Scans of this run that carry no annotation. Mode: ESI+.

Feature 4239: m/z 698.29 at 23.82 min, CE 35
666.23 (999), 665.23 (824), 540.34 (337), 558.28 (325), 557.48 (130), 648.24 (108), 539.34 (104), 541.26 (101), 559.33 (101), 647.18 (54), 680.13 (40), 634.35 (30), 679.15 (27), 518.19 (23)

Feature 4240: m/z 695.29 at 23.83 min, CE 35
663.28 (999), 664.26 (978), 556.30 (331), 538.33 (272), 539.31 (195), 557.33 (159), 646.38 (94), 645.34 (74), 678.20 (30), 614.25 (27), 677.22 (24), 524.23 (24), 631.33 (20), 506.32 (20)

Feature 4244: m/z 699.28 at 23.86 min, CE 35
667.24 (999), 666.24 (548), 541.28 (343), 559.30 (341), 540.22 (123), 558.30 (118), 649.32 (102), 648.32 (61), 681.18 (46), 542.22 (40), 527.28 (31), 680.22 (25), 634.45 (25)

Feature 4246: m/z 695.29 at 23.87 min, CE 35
663.22 (999), 556.33 (327), 538.24 (306), 645.34 (86), 677.17 (61), 524.22 (30), 631.21 (30)

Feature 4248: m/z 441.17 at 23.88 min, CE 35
397.25 (999), 398.29 (182), 355.27 (62), 245.15 (37), 289.13 (36), 423.25 (23)

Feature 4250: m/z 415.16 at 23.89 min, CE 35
397.13 (999), 167.03 (501), 149.16 (311), 257.24 (270), 379.25 (176), 275.20 (167), 213.04 (157), 371.31 (149), 231.16 (136), 121.02 (116), 361.19 (107), 233.21 (103), 229.09 (84), 239.14 (81)

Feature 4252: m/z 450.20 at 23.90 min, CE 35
415.25 (999), 432.80 (496), 414.54 (209), 397.27 (102), 378.98 (70), 431.84 (68), 167.04 (34), 396.58 (23)

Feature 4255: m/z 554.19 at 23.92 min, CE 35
536.95 (999), 501.06 (712), 313.19 (549), 355.12 (455), 483.08 (288), 331.13 (252), 536.23 (155), 397.31 (125), 519.15 (80), 179.09 (48), 518.51 (39), 289.27 (37), 379.11 (37), 465.08 (29)

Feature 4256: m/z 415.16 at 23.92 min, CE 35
397.11 (999), 167.08 (426), 149.12 (277), 257.18 (274), 379.23 (185), 275.24 (172), 371.35 (148), 213.07 (136), 121.04 (118), 233.22 (118), 361.17 (112), 229.23 (104), 231.14 (102), 215.24 (96)

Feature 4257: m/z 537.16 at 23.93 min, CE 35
501.07 (999), 355.13 (557), 313.07 (356), 397.25 (298), 331.00 (228), 483.08 (196), 518.97 (184), 179.11 (119), 379.26 (78), 173.18 (37), 289.15 (31), 153.13 (26), 505.21 (25), 165.05 (21)

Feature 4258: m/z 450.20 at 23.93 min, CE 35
415.21 (999), 432.72 (531), 397.00 (211), 414.46 (174), 379.13 (98), 431.70 (59), 249.10 (53), 167.11 (38), 406.34 (24)

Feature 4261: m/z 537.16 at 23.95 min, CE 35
501.05 (999), 355.14 (630), 397.18 (398), 313.24 (342), 331.04 (278), 483.03 (258), 519.32 (190), 179.17 (133), 500.38 (86), 379.30 (78), 518.39 (62), 289.21 (42), 173.12 (39), 492.45 (38)

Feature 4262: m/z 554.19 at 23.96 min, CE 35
537.00 (999), 501.04 (642), 313.04 (523), 355.12 (467), 483.08 (306), 331.18 (287), 536.32 (203), 397.23 (126), 519.10 (99), 379.14 (51), 179.18 (50), 289.19 (39), 173.11 (28), 518.39 (24)

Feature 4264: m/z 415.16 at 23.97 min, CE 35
397.17 (999), 167.18 (377), 371.26 (316), 149.11 (246), 257.19 (229), 379.11 (192), 275.17 (149), 230.96 (125), 233.04 (122), 213.16 (120), 121.12 (99), 361.16 (93), 239.28 (79), 215.15 (69)

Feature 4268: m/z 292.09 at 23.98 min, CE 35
274.14 (999), 246.08 (269), 248.23 (48), 188.10 (23), 230.22 (23), 189.22 (22)

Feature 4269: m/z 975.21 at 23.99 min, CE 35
799.08 (999), 353.19 (112), 529.18 (112), 447.10 (105), 271.13 (59), 623.27 (36), 334.98 (25), 845.10 (24), 956.01 (20)

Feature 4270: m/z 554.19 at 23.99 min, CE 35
536.87 (999), 501.06 (529), 313.11 (505), 355.17 (352), 331.05 (259), 483.11 (184), 519.15 (100), 397.18 (96), 500.45 (64), 482.51 (45), 179.06 (38), 379.09 (36), 518.39 (32), 289.30 (30)

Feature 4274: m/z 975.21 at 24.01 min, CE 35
799.00 (999), 353.18 (134), 447.18 (104), 529.11 (103), 271.07 (33)

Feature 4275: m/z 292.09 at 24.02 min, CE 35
274.08 (999), 246.14 (263), 248.12 (48), 188.11 (23), 230.26 (23)

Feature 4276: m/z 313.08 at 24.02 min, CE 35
269.20 (999)

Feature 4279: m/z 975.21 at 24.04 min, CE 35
799.00 (999), 529.14 (132), 353.08 (113), 447.12 (97), 271.16 (37), 623.10 (36)

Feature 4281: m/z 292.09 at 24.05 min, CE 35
274.07 (999), 246.14 (257), 248.20 (48), 188.14 (21), 230.27 (20)

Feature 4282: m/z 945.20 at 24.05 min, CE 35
769.03 (999), 271.14 (113), 447.26 (95), 323.17 (81), 499.21 (71)

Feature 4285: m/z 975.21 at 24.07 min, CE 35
799.16 (999), 447.16 (135), 529.08 (131), 798.40 (111), 353.10 (102), 271.07 (42), 623.19 (21)

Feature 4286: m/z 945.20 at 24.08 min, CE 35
769.02 (999), 271.12 (160), 323.14 (127), 447.23 (123), 499.14 (66), 926.29 (21)

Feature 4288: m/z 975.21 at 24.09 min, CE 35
799.02 (999), 800.11 (642), 353.13 (133), 529.09 (132), 447.09 (120), 530.03 (97), 623.26 (61), 943.07 (51), 958.08 (43), 957.08 (42), 448.46 (39), 354.16 (36), 271.03 (36), 813.07 (34)

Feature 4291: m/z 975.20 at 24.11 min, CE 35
799.06 (999), 529.17 (131), 447.23 (118), 353.07 (115), 798.43 (94), 623.26 (43), 271.27 (38)

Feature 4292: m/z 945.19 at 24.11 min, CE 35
769.04 (999), 271.19 (141), 499.14 (127), 447.22 (121), 323.06 (86)

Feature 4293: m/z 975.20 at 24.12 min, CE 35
798.99 (999), 800.04 (603), 529.08 (179), 447.31 (155), 353.12 (149), 957.06 (104), 623.32 (84), 958.15 (62), 943.16 (53), 932.42 (53), 354.36 (52), 530.03 (44), 448.38 (42), 944.13 (42)

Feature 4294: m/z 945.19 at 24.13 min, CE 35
770.11 (999), 769.10 (551), 271.03 (156), 499.14 (117), 323.26 (73), 447.09 (66), 448.21 (65), 272.22 (64), 928.19 (62), 927.06 (53), 913.15 (44), 901.36 (41), 324.14 (33), 500.10 (33)

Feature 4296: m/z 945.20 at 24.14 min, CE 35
769.01 (999), 271.13 (112), 447.18 (94), 323.21 (88), 499.14 (66), 770.08 (40)

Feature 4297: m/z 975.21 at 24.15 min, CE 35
798.95 (999), 353.07 (112), 529.03 (108), 447.31 (87), 271.14 (35), 957.21 (27)

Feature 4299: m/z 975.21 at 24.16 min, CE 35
799.98 (999), 798.99 (497), 353.19 (184), 447.18 (122), 957.26 (81), 353.92 (64), 271.11 (55), 944.21 (54), 910.97 (51), 529.29 (48), 958.24 (47), 777.63 (46), 814.14 (46), 931.33 (42)

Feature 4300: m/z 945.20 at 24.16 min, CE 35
770.15 (999), 769.04 (420), 271.22 (108), 927.33 (102), 447.18 (92), 323.23 (71), 272.21 (54), 901.38 (53), 928.36 (47), 498.85 (40), 500.22 (39), 913.35 (34), 783.24 (31), 784.26 (28)

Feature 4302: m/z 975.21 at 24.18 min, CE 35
799.02 (999), 529.12 (115), 353.16 (96), 447.13 (69), 799.97 (40), 271.23 (31)

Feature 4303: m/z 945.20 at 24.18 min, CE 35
769.04 (999), 271.21 (117), 323.18 (96), 447.11 (86), 499.10 (74), 912.25 (30), 926.44 (25)

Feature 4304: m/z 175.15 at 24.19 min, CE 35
133.06 (999), 119.04 (867), 147.09 (136), 105.01 (97), 68.99 (40), 107.08 (20)

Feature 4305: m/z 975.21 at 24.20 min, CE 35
799.05 (999), 800.16 (898), 911.15 (232), 447.15 (161), 943.27 (155), 353.11 (117), 529.17 (116), 931.26 (102), 530.25 (82), 957.13 (70), 712.11 (65), 958.06 (65), 835.51 (62), 940.48 (51)

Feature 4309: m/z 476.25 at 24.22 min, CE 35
175.22 (999), 458.20 (978), 319.06 (531), 457.42 (286), 459.59 (272), 193.21 (271), 438.02 (269), 440.37 (224), 467.36 (198), 358.37 (188), 413.21 (160), 357.35 (129), 412.21 (126), 431.44 (122)

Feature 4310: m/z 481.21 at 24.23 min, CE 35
463.21 (999), 289.15 (299)

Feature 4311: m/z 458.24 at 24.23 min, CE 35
175.14 (999), 319.01 (134), 249.00 (78), 133.09 (64), 423.20 (59), 405.21 (53), 440.33 (45), 441.25 (37), 230.90 (25)

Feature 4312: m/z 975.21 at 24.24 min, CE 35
799.09 (999), 353.16 (140), 529.12 (92), 910.28 (90), 447.05 (81), 957.20 (80), 271.19 (58), 956.18 (56), 911.32 (45), 941.94 (43), 931.62 (31), 623.26 (30), 686.23 (26), 335.10 (23)

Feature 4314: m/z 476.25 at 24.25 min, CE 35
175.17 (999), 458.00 (664), 319.03 (359), 193.21 (283), 457.28 (250), 441.12 (101), 357.22 (96), 413.01 (90), 431.32 (85), 227.06 (82), 439.22 (70), 456.47 (70), 249.01 (50), 440.23 (46)

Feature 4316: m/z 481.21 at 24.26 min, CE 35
463.22 (999), 289.15 (432), 287.27 (24)

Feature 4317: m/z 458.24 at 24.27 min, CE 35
175.18 (999), 318.91 (146), 423.06 (84), 440.27 (66), 133.11 (62), 441.10 (51), 249.11 (46), 414.33 (36), 405.34 (29), 413.28 (27), 442.35 (25), 231.02 (24), 426.04 (23), 248.41 (23)

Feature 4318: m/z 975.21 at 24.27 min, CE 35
799.17 (999), 353.17 (148), 798.52 (145), 911.25 (105), 956.26 (99), 623.11 (95), 529.00 (91), 447.22 (67), 910.08 (63), 942.44 (59), 271.11 (50), 957.23 (43), 812.40 (26), 943.33 (24)

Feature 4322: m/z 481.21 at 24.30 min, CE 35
289.18 (999), 463.19 (483), 287.13 (67), 437.30 (48), 245.11 (42)

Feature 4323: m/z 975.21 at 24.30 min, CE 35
799.14 (999), 447.11 (190), 798.45 (147), 353.21 (92), 529.20 (75), 956.47 (69), 271.22 (55), 957.33 (51), 925.28 (46), 623.02 (45), 813.42 (32), 930.68 (32), 898.29 (30), 960.75 (29)

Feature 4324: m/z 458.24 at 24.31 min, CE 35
175.15 (999), 440.34 (155), 318.91 (141), 249.04 (75), 414.20 (66), 423.15 (65), 449.42 (62), 426.20 (48), 133.21 (46), 405.28 (44), 439.72 (43), 193.15 (39), 413.10 (34), 434.38 (33)

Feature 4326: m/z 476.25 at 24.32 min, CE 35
175.14 (999), 193.09 (656), 147.17 (22)

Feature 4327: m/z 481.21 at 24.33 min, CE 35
289.09 (999), 463.25 (83), 287.15 (76), 437.33 (39), 245.13 (35)

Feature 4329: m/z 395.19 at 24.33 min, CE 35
377.08 (999), 359.06 (543), 350.26 (502), 376.39 (207), 349.03 (103), 351.33 (89), 385.50 (51), 145.03 (42), 249.14 (31), 233.20 (29), 305.13 (28), 386.33 (26), 331.27 (26), 308.34 (23)

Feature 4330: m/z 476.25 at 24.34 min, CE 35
175.18 (999), 176.11 (857), 193.07 (704), 194.12 (666), 459.21 (195), 431.08 (110), 461.00 (105), 412.57 (96), 433.36 (86), 416.65 (54), 445.22 (51), 411.66 (44), 451.97 (34), 467.62 (34)

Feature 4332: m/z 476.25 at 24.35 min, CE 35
175.20 (999), 193.10 (655), 147.17 (29)

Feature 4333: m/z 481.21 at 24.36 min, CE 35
289.10 (999), 287.07 (65), 437.27 (40), 245.23 (40), 463.40 (24)

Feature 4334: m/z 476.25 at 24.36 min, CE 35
175.17 (999), 193.12 (621), 176.24 (582), 194.13 (467), 458.51 (145), 431.21 (115), 461.09 (113), 433.26 (102), 459.33 (99), 432.32 (81), 445.31 (63), 301.29 (50), 374.16 (47), 440.69 (39)

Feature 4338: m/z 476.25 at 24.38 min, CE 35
175.19 (999), 193.11 (663)

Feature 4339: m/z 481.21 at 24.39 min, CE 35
289.14 (999), 287.12 (88), 437.40 (39), 245.15 (37), 463.27 (29)

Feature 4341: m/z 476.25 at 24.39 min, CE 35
175.15 (999), 176.26 (799), 193.21 (579), 194.17 (479), 431.12 (160), 459.34 (153), 433.31 (145), 301.19 (74), 146.98 (42), 409.18 (40), 460.34 (35), 461.66 (34), 452.10 (34), 468.17 (32)

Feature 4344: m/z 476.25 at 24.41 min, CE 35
175.15 (999), 193.07 (611)

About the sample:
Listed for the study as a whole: Medicago truncatula, blank sample
MS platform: LTQ-Orbitrap XL (Thermo Fisher Scientific)
This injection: organism: Medicago truncatula; tissue: shoot; treatment: 15N-labeled; cultivar: Jemalong A17
Dataset: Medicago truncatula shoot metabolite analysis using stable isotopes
